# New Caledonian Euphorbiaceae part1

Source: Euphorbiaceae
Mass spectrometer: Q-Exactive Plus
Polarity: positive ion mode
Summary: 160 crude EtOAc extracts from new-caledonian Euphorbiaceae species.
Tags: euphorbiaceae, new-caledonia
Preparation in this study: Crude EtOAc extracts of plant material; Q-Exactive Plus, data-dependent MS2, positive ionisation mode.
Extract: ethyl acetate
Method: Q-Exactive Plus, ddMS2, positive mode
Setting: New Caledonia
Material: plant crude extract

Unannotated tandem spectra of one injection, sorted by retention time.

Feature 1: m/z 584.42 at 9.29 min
m/z (Th)  Relative intensity
121.1014  4
176.0706  24
177.0740  11
188.0705  14
189.0741  7
202.0864  8
203.0897  5
216.1022  9
217.1052  6
228.1021  4
256.1331  5
257.1367  5
266.1173  20
267.1208  21
268.1328  8
269.1364  6
308.1645  75
309.1678  100
310.1707  20
326.1750  31
327.1783  40
328.1810  8

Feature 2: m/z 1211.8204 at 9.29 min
m/z (Th)  Relative intensity
308.1646  14
309.1675  2
326.1740  3
330.1463  7
348.1570  19
349.1599  1
604.3976  100
605.4012  17
630.4131  100
631.4161  20

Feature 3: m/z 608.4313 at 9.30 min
m/z (Th)  Relative intensity
121.1014  3
176.0705  17
188.0707  9
200.0707  1
202.0862  7
212.0705  2
214.0862  2
216.1019  7
228.1021  4
256.1335  5
266.1175  19
267.1209  2
268.1334  6
270.1139  2
280.1334  1
284.1290  2
298.1804  1
308.1646  100
309.1678  13
326.1751  46
327.1787  6
344.1855  1

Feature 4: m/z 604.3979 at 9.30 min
m/z (Th)  Relative intensity
62.0608  2
69.0704  1
81.0706  1
95.0861  1
176.0710  2
202.0863  1
216.1024  1
256.1347  2
266.1180  3
268.1333  3
284.1285  1
308.1646  29
308.2943  8
309.1661  3
322.2742  1
326.1744  5
330.1464  17
331.1504  1
348.1571  31
349.1616  4
478.2944  1
604.3978  100

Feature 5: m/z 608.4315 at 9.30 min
m/z (Th)  Relative intensity
121.1014  3
176.0707  17
177.0743  3
188.0706  10
189.0741  2
202.0864  7
214.0867  2
216.1021  7
228.1020  4
256.1333  5
266.1178  19
267.1204  5
268.1332  6
269.1375  2
270.1136  2
284.1284  2
308.1647  100
309.1679  31
310.1713  2
326.1752  44
327.1784  13
344.1854  1

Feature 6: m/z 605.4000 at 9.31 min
m/z (Th)  Relative intensity
62.0607  6
176.0707  5
198.1492  2
202.0868  3
216.1017  2
256.1341  2
266.1183  7
268.1335  7
308.1645  57
308.1988  2
308.2949  29
309.1675  14
309.2979  9
322.2744  3
326.1757  8
327.1795  2
330.1463  26
331.1502  9
334.1431  3
348.1571  55
349.1611  19
605.4019  100

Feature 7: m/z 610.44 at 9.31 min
m/z (Th)  Relative intensity
121.1012  5
165.0915  7
176.0705  24
177.0740  11
188.0709  12
189.0743  6
202.0867  8
216.1019  8
217.1051  5
256.1328  5
257.1357  5
266.1176  18
267.1210  18
268.1331  6
269.1366  5
308.1645  79
309.1679  100
310.1707  16
311.2938  10
326.1752  34
327.1786  43
328.1815  7

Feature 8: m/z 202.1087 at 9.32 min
m/z (Th)  Relative intensity
68.0501  3
79.0295  4
93.0451  4
95.0606  1
95.0859  1
108.0557  1
119.0604  3
119.0860  1
120.0558  18
121.0636  3
134.0597  3
134.0713  3
145.1014  1
149.0822  1
159.1168  1
160.0872  1
161.0822  100
162.0864  6
175.0981  1
179.0926  7
188.0829  3
202.1084  11

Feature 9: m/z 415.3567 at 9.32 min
m/z (Th)  Relative intensity
57.0706  11
65.9586  1
69.0704  3
71.0860  10
81.0702  3
83.0858  4
85.1016  5
95.0861  5
97.1015  1
109.1015  3
135.0802  4
149.0960  7
150.0674  16
151.0752  100
152.0786  6
159.1166  1
161.0961  2
163.0751  7
177.0908  21
187.1112  2
191.1066  23
205.1221  8

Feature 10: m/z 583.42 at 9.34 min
m/z (Th)  Relative intensity
121.1014  5
162.0548  4
176.0705  25
177.0740  5
188.0705  14
189.0738  3
202.0861  10
216.1017  10
217.1051  3
228.1022  4
252.1018  3
256.1327  7
266.1172  26
267.1205  7
268.1331  7
294.1483  8
308.1643  100
309.1677  47
310.1704  3
312.1593  5
326.1748  43
327.1781  20

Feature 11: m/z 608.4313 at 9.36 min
m/z (Th)  Relative intensity
63.9747  10
81.0703  2
95.0859  3
109.1015  1
121.1015  4
133.1012  2
165.0912  4
176.0706  17
188.0703  10
202.0865  7
216.1014  7
228.1022  3
252.1016  2
256.1336  7
266.1175  18
268.1331  7
270.1132  1
294.1487  3
308.1646  100
309.1679  12
326.1750  47
327.1795  8

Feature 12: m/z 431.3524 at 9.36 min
m/z (Th)  Relative intensity
55.0550  7
57.0706  38
69.0705  17
71.0861  29
81.0703  9
83.0860  13
85.1016  17
95.0860  13
97.1016  11
109.1015  7
151.0753  33
165.0545  15
165.0912  23
166.0943  7
167.0703  100
177.0909  9
179.0706  8
179.1067  7
189.0909  11
193.0860  12
203.1071  8
207.1012  13

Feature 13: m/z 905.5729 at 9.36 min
m/z (Th)  Relative intensity
121.1012  2
162.0548  9
174.0546  3
188.0708  3
202.0859  3
242.1177  2
252.1017  11
254.1176  3
294.1487  100
295.1521  12
312.1593  41
313.1624  5
330.1701  1
493.2256  3
507.2363  2
553.2460  1
567.2603  29
568.2624  7
595.2544  6
626.2732  9
627.2807  31
628.2837  7

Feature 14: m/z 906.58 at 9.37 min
m/z (Th)  Relative intensity
121.1014  3
162.0549  9
174.0546  5
188.0705  4
202.0860  3
242.1181  3
252.1015  13
253.1053  2
254.1180  3
294.1487  100
295.1519  28
312.1592  38
313.1624  11
567.2598  23
568.2640  13
569.2659  2
595.2550  4
596.2576  2
626.2733  6
627.2806  25
628.2839  15
629.2868  3

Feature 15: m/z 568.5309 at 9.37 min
m/z (Th)  Relative intensity
55.0549  19
57.0706  18
60.0451  100
67.0548  43
69.0705  40
70.0658  19
79.0547  21
81.0704  49
83.0860  34
93.0702  35
95.0859  60
97.1015  30
107.0858  25
109.1015  30
121.1014  49
135.1167  31
264.2681  52
278.2838  15
282.2791  72
294.1486  21
296.2951  24
550.5199  25

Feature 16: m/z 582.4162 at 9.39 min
m/z (Th)  Relative intensity
69.0706  2
81.0704  2
121.1013  4
162.0546  4
176.0704  21
188.0707  13
202.0863  11
216.1022  9
228.1016  2
242.1182  2
252.1014  4
256.1333  5
266.1176  21
267.1199  2
268.1334  7
270.1135  2
294.1486  12
308.1645  100
309.1676  12
312.1584  8
326.1750  42
327.1786  4

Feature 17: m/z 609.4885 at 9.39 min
m/z (Th)  Relative intensity
57.0705  4
69.0705  4
71.0861  3
81.0705  4
95.0858  5
107.0859  3
109.1015  3
111.0443  18
135.1168  5
145.1012  4
163.1117  8
165.0909  100
166.0942  7
176.0702  5
181.1222  18
203.1065  10
205.1227  3
217.1221  8
308.1643  10
309.1671  5
326.1748  9
327.1762  4

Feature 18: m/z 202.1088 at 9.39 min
m/z (Th)  Relative intensity
68.0499  2
79.0295  5
92.0500  1
93.0451  6
95.0607  1
96.0445  1
119.0603  3
120.0557  16
121.0634  4
134.0715  4
145.1012  4
147.1171  2
159.1166  1
161.0821  100
162.0869  6
175.0974  2
179.0927  5
188.0830  3
202.1088  14

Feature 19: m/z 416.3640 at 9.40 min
m/z (Th)  Relative intensity
57.0706  4
69.0706  2
71.0862  2
83.0858  2
85.1016  1
95.0858  2
122.0728  1
123.0809  2
135.0804  2
149.0956  2
150.0676  24
151.0753  100
152.0808  11
163.0748  2
164.0832  3
165.0910  1
177.0910  12
178.0941  2
191.1065  23
192.1101  3
205.1225  4
416.3651  7

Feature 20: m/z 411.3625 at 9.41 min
m/z (Th)  Relative intensity
55.0549  9
57.0704  9
69.0705  30
71.0860  8
81.0704  49
83.0861  26
93.0702  9
95.0859  26
97.0651  100
97.1019  15
107.0493  8
107.0856  11
109.0651  100
109.1015  21
121.1012  9
123.0804  9
133.1013  9
145.1013  9
147.1166  8
149.1324  8
163.1481  10
411.3618  58

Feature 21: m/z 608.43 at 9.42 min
m/z (Th)  Relative intensity
69.0705  2
95.0860  2
111.0443  8
121.1014  4
135.1169  3
145.1012  2
163.1117  3
165.0911  41
176.0707  37
177.0738  2
181.1223  7
188.0706  9
202.0857  2
203.1066  4
216.1020  3
217.1225  4
266.1174  7
298.1805  3
308.1645  27
309.1681  3
326.1751  100
327.1779  13

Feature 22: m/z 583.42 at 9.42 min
m/z (Th)  Relative intensity
60.0450  1
81.0703  3
95.0858  3
121.1014  7
176.0705  54
177.0740  10
188.0705  20
189.0731  3
202.0860  3
214.0860  1
216.1013  5
228.1024  1
266.1176  11
267.1203  3
270.1131  2
294.1485  1
298.1801  4
308.1642  38
309.1677  16
326.1748  100
327.1781  43
328.1813  3

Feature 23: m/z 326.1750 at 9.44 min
m/z (Th)  Relative intensity
62.0606  2
63.9752  15
109.0648  2
109.1016  2
121.1013  6
123.1170  2
138.1279  2
176.0706  54
177.0742  2
188.0709  18
214.0851  2
216.1016  2
223.1437  5
228.1021  2
230.1177  2
252.1034  1
266.1178  7
295.2035  2
298.1809  4
308.1642  15
309.1683  2
326.1751  100

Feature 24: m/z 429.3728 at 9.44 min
m/z (Th)  Relative intensity
57.0706  17
69.0704  8
71.0860  13
81.0703  7
83.0858  5
85.1016  6
95.0858  9
109.1016  5
149.0960  11
163.1119  15
164.0831  11
165.0910  100
166.0949  7
167.0706  3
173.1320  3
177.0908  12
191.1063  14
203.1070  15
204.1110  5
205.1223  14
219.1386  6
311.2937  13

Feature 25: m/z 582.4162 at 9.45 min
m/z (Th)  Relative intensity
109.0650  1
121.1013  4
123.1169  2
151.1117  2
176.0706  46
177.0741  2
188.0706  13
202.0864  2
216.1021  5
266.1177  8
270.1116  1
298.1801  3
308.1646  27
309.1676  4
326.1750  100
327.1781  13

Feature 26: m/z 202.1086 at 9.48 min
m/z (Th)  Relative intensity
68.0499  3
79.0294  4
93.0449  5
95.0858  1
107.0858  1
119.0602  2
120.0557  14
121.0633  4
133.1008  1
134.0704  1
145.1006  1
147.1163  1
159.1167  1
161.0820  100
162.0866  5
179.0925  6
188.0831  2
202.1090  13

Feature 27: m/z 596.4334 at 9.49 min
m/z (Th)  Relative intensity
57.0706  3
69.0704  2
74.0971  3
81.0704  3
95.0859  3
121.1011  5
123.1173  2
176.0707  17
183.1380  5
188.0702  6
202.0862  5
216.1022  6
228.1021  3
256.1336  4
266.1174  17
268.1332  6
294.1491  3
308.1646  100
309.1677  11
326.1752  44
327.1769  6
329.1016  6

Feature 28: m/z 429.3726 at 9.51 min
m/z (Th)  Relative intensity
57.0706  19
69.0705  5
71.0862  16
81.0704  7
83.0860  4
85.1017  8
95.0859  7
109.1015  5
137.0959  3
149.0962  11
163.1119  15
164.0832  4
165.0911  100
166.0946  7
175.1116  6
177.0911  14
187.1121  3
191.1067  13
201.1279  3
205.1224  14
219.1387  6
311.2948  3

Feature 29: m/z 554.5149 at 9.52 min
m/z (Th)  Relative intensity
55.0551  18
56.0504  15
57.0707  17
60.0452  92
67.0550  36
69.0706  34
70.0657  19
71.0863  14
79.0548  24
81.0705  39
83.0861  39
93.0705  37
95.0860  58
97.1018  27
107.0858  29
109.1017  26
121.1015  43
135.1171  32
264.2688  67
282.2793  100
518.4939  15
536.5065  21

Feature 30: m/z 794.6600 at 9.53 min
m/z (Th)  Relative intensity
74.0970  1
81.0707  2
93.0704  1
107.0862  1
109.1021  1
121.1019  1
123.1172  1
165.0916  1
174.1122  1
203.1070  22
204.1099  2
230.0117  1
231.2607  1
340.0927  1
509.3848  3
521.7822  1
541.0623  1
571.4567  1
718.3218  1
794.6585  100

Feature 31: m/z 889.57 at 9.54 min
m/z (Th)  Relative intensity
476.2129  11
485.2334  18
486.2397  24
503.2430  21
504.2481  34
505.2533  10
515.2440  22
516.2477  35
522.2629  13
531.2392  54
532.2422  100
533.2460  31
549.2480  21
550.2531  28
551.2578  11
559.2335  27
560.2371  58
561.2404  20
591.2594  16
592.2635  34
593.2662  13
610.2734  14

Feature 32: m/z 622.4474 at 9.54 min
m/z (Th)  Relative intensity
74.0971  2
81.0702  2
95.0856  2
121.1012  6
162.0549  15
174.0546  9
176.0705  3
188.0705  9
202.0860  9
214.0857  4
242.1174  5
252.1015  23
254.1180  7
266.1171  4
294.1486  100
295.1525  14
308.1643  22
309.1695  2
312.1591  56
313.1623  6
326.1753  9
330.1695  2

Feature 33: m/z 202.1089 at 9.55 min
m/z (Th)  Relative intensity
68.0501  1
79.0295  4
92.0497  1
93.0453  5
119.0606  3
120.0559  14
121.0639  4
134.0714  4
145.1013  3
159.1164  2
160.0876  1
161.0823  100
162.0863  5
175.0979  1
179.0929  6
188.0836  2
202.1095  9

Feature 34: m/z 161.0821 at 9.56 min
m/z (Th)  Relative intensity
54.0345  2
67.0297  5
68.0500  14
79.0295  21
80.0374  12
92.0498  4
93.0451  27
95.0607  5
96.0449  7
105.0702  9
107.0605  4
111.0552  2
119.0606  7
119.0857  7
120.0557  65
121.0638  57
133.0641  3
133.1010  4
134.0711  16
135.0662  2
138.0661  6
161.0821  100

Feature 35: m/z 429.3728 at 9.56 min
m/z (Th)  Relative intensity
57.0706  20
69.0705  4
71.0861  17
81.0704  7
83.0861  3
85.1016  10
95.0860  7
109.1014  4
137.0960  3
139.0751  3
149.0961  12
159.1169  3
163.1117  17
165.0910  100
166.0944  7
175.1117  7
177.0910  15
187.1118  4
191.1067  15
201.1270  4
205.1223  14
219.1380  6

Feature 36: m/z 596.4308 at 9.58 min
m/z (Th)  Relative intensity
63.9385  4
121.1012  6
162.0547  24
163.0580  4
174.0549  11
176.0703  7
188.0703  13
202.0861  11
216.1023  4
242.1169  4
252.1014  25
253.1043  6
254.1176  6
266.1172  8
294.1485  100
295.1518  35
308.1641  37
309.1676  13
312.1591  56
313.1623  21
326.1745  16
327.1781  7

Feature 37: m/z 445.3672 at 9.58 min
m/z (Th)  Relative intensity
55.0549  27
57.0706  93
69.0704  100
71.0861  66
81.0703  41
83.0860  63
85.1017  31
93.0702  22
95.0858  43
97.1015  55
107.0857  23
109.1014  27
111.1170  31
121.1012  18
137.0595  84
139.0752  72
151.0751  45
165.0536  18
165.0906  36
177.0907  24
193.1223  18
417.3736  28

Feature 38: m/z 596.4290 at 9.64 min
m/z (Th)  Relative intensity
121.1010  6
151.1119  2
162.0544  26
174.0545  10
176.0697  2
188.0703  7
202.0854  8
214.0855  4
242.1167  4
252.1012  22
253.1044  2
254.1170  6
256.0959  2
266.1153  2
270.1111  3
294.1478  100
295.1510  10
308.1634  9
312.1584  78
313.1616  8
326.1743  7
330.1686  2

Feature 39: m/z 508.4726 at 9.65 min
m/z (Th)  Relative intensity
57.0705  1
62.0607  48
69.0704  2
81.0702  2
83.0859  2
95.0858  2
98.0603  2
109.1012  2
121.1011  1
226.2160  3
280.2632  12
308.2946  100
309.3009  11
326.3046  3

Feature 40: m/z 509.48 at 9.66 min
m/z (Th)  Relative intensity
57.0704  2
62.0606  55
63.9725  8
69.0703  2
71.0858  2
81.0701  2
83.0858  3
95.0856  3
97.1013  2
98.0601  3
121.1009  2
135.1165  1
226.2160  3
280.2628  21
281.2670  4
308.2941  100
309.2984  38
310.3009  1
326.3042  2

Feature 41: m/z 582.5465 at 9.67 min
m/z (Th)  Relative intensity
55.0550  18
56.0503  16
57.0706  20
60.0451  97
67.0549  43
69.0705  36
70.0658  19
71.0863  13
79.0548  24
81.0704  52
83.0861  35
93.0703  40
95.0860  47
97.1016  23
107.0859  28
109.1015  31
121.1013  47
135.1170  37
252.2688  12
264.2686  56
282.2792  100
564.5377  26

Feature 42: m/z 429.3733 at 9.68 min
m/z (Th)  Relative intensity
57.0706  16
69.0705  4
71.0861  13
81.0703  5
83.0859  3
85.1016  8
95.0859  6
109.1014  4
149.0959  10
163.1116  15
164.0830  9
165.0909  100
166.0942  6
173.1327  2
175.1118  6
177.0909  12
177.1268  3
187.1111  3
191.1066  12
201.1272  3
205.1223  12
219.1382  5

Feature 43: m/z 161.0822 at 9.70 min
m/z (Th)  Relative intensity
54.0346  3
68.0502  10
79.0296  23
80.0375  12
81.0452  2
81.0703  3
93.0452  24
95.0606  6
96.0447  3
105.0705  12
107.0607  3
119.0607  3
119.0857  11
120.0558  69
121.0639  51
133.0636  2
133.1010  5
134.0714  23
135.0660  2
138.0661  6
159.0667  3
161.0823  100

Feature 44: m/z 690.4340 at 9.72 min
m/z (Th)  Relative intensity
121.1013  2
133.1012  2
176.0706  13
188.0708  6
202.0862  3
216.1022  2
256.1325  5
266.1177  8
268.1335  6
294.1487  2
306.1487  2
308.1644  100
309.1679  14
324.1590  13
326.1750  51
327.1779  5
346.1393  2
406.1610  11
407.1605  2
618.4147  12
630.4133  6
690.4326  46

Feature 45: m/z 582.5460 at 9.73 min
m/z (Th)  Relative intensity
55.0549  18
56.0501  13
57.0705  16
60.0451  81
67.0548  39
69.0705  43
70.0657  20
71.0862  16
79.0548  24
81.0703  60
83.0861  36
93.0703  42
95.0860  60
97.1016  24
107.0860  28
109.1014  32
121.1013  42
135.1168  39
149.1324  12
264.2686  65
282.2787  100
564.5358  22

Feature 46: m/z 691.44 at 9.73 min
m/z (Th)  Relative intensity
133.1012  4
176.0706  13
188.0710  5
202.0869  5
216.1017  5
256.1331  5
266.1174  10
268.1330  6
284.1300  3
294.1494  4
306.1487  4
308.1645  100
309.1681  34
324.1592  9
326.1750  48
327.1783  15
406.1631  7
618.4128  11
619.4199  7
630.4101  6
631.4141  3
691.4330  25

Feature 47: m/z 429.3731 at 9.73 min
m/z (Th)  Relative intensity
57.0706  18
69.0705  4
71.0861  14
81.0703  6
83.0860  3
85.1016  7
95.0858  5
97.1015  2
109.1014  3
137.0961  3
149.0960  10
163.1116  15
164.0831  11
165.0909  100
166.0942  6
175.1116  5
177.0909  13
187.1119  3
191.1064  12
205.1222  13
219.1377  5
233.1538  2

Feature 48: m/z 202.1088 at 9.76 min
m/z (Th)  Relative intensity
54.0345  2
68.0500  1
79.0295  4
93.0452  4
95.0606  2
107.0605  1
119.0605  2
120.0558  15
121.0635  4
134.0711  3
145.1010  3
159.1165  1
161.0822  100
162.0864  5
179.0929  6
202.1089  9

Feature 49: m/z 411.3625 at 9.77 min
m/z (Th)  Relative intensity
55.0550  21
57.0706  16
69.0705  37
71.0862  12
81.0704  42
83.0496  5
83.0860  100
85.1016  3
93.0704  4
95.0860  9
97.0652  41
97.1016  14
107.0495  7
107.0858  4
109.0651  34
109.1015  5
121.1013  3
135.1168  5
149.1323  3
157.1010  6
163.1483  4
411.3622  58

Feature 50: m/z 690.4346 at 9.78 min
m/z (Th)  Relative intensity
133.1010  5
151.1113  3
174.0556  4
176.0713  11
188.0711  2
202.0864  4
256.1331  6
266.1172  7
268.1335  5
294.1486  2
306.1483  2
308.1645  100
309.1676  13
324.1595  10
326.1746  43
327.1781  7
388.1519  3
406.1609  5
618.4165  13
619.4126  2
630.4094  7
690.4315  43

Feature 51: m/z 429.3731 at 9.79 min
m/z (Th)  Relative intensity
57.0706  15
69.0705  5
71.0861  13
81.0704  6
83.0859  3
85.1017  7
95.0859  6
97.1015  3
109.1014  4
149.0961  9
163.1117  12
164.0833  11
165.0910  100
166.0944  8
175.1118  5
177.0911  12
179.1063  2
191.1065  11
201.1276  3
205.1224  13
219.1378  5
311.2946  3

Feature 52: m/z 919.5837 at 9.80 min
m/z (Th)  Relative intensity
95.0860  1
121.1013  2
162.0551  2
176.0708  6
188.0705  4
202.0859  4
216.1017  4
228.1021  2
252.1021  2
256.1329  3
266.1176  9
268.1327  4
270.1121  1
284.1289  1
294.1487  21
295.1527  2
308.1644  100
309.1677  11
311.2942  2
312.1592  11
326.1750  36
327.1783  4

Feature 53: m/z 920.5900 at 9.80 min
m/z (Th)  Relative intensity
121.1012  2
162.0549  2
176.0703  7
188.0703  5
202.0862  5
216.1020  4
228.1012  2
252.1021  3
256.1328  3
266.1171  11
267.1201  2
268.1330  4
294.1486  22
295.1519  6
308.1643  100
309.1676  29
310.1712  2
311.2937  3
312.1594  11
313.1620  3
326.1748  32
327.1783  9

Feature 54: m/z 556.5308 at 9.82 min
m/z (Th)  Relative intensity
56.0501  7
57.0705  16
60.0451  100
67.0548  9
69.0705  8
71.0863  11
81.0704  13
83.0859  12
85.1016  9
93.0705  3
95.0859  14
97.1017  4
109.1015  7
252.2679  3
256.2639  12
264.2684  29
265.2511  6
266.2843  6
270.2786  6
282.2787  34
283.2825  7
300.2893  20

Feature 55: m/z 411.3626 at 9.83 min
m/z (Th)  Relative intensity
55.0549  14
57.0706  13
69.0705  25
71.0861  12
81.0704  73
83.0860  55
85.1016  6
93.0703  8
95.0859  13
97.0651  24
97.1014  10
107.0493  13
107.0858  8
109.0651  19
109.1015  7
135.1167  8
145.1010  5
147.1169  5
149.1326  5
157.1013  12
159.1166  5
411.3621  100

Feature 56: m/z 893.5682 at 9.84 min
m/z (Th)  Relative intensity
64.0200  4
64.0238  2
95.0858  2
162.0549  2
176.0707  7
188.0709  5
202.0860  5
216.1018  3
228.1012  2
252.1023  2
256.1335  2
266.1178  9
268.1330  3
283.2629  2
294.1490  22
295.1522  3
308.1646  100
309.1676  14
311.2932  2
312.1592  10
326.1751  34
327.1802  4

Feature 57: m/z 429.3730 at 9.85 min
m/z (Th)  Relative intensity
57.0706  15
69.0704  5
71.0861  12
81.0703  5
83.0858  3
85.1016  7
95.0859  5
109.1015  3
149.0959  8
159.1165  2
163.1117  14
164.0830  13
165.0909  100
166.0942  6
173.1324  2
175.1117  4
177.0909  11
191.1064  11
201.1272  3
205.1221  13
219.1378  5
311.2930  3

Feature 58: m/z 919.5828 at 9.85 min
m/z (Th)  Relative intensity
81.0703  1
95.0857  1
107.0857  2
121.1013  2
162.0546  2
176.0706  7
188.0705  5
202.0863  3
216.1015  4
252.1015  2
256.1331  3
266.1170  10
268.1332  4
294.1485  19
295.1524  2
308.1642  100
309.1676  10
311.2938  2
312.1591  12
313.1609  1
326.1748  35
327.1772  3

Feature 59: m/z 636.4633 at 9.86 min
m/z (Th)  Relative intensity
121.1015  3
176.0707  18
188.0706  7
202.0864  6
212.0705  2
216.1024  7
226.0851  1
228.1020  4
256.1326  4
266.1174  18
268.1332  7
270.1134  3
284.1280  1
308.1644  100
309.1675  13
326.1751  43
327.1790  5

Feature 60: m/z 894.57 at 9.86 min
m/z (Th)  Relative intensity
81.0704  1
95.0860  1
121.1016  3
162.0549  2
176.0706  7
188.0706  5
202.0859  4
216.1009  4
252.1013  2
256.1335  3
266.1176  10
267.1201  1
268.1325  3
294.1487  21
295.1517  6
308.1643  100
309.1675  31
310.1700  1
312.1592  10
313.1624  1
326.1748  34
327.1781  9
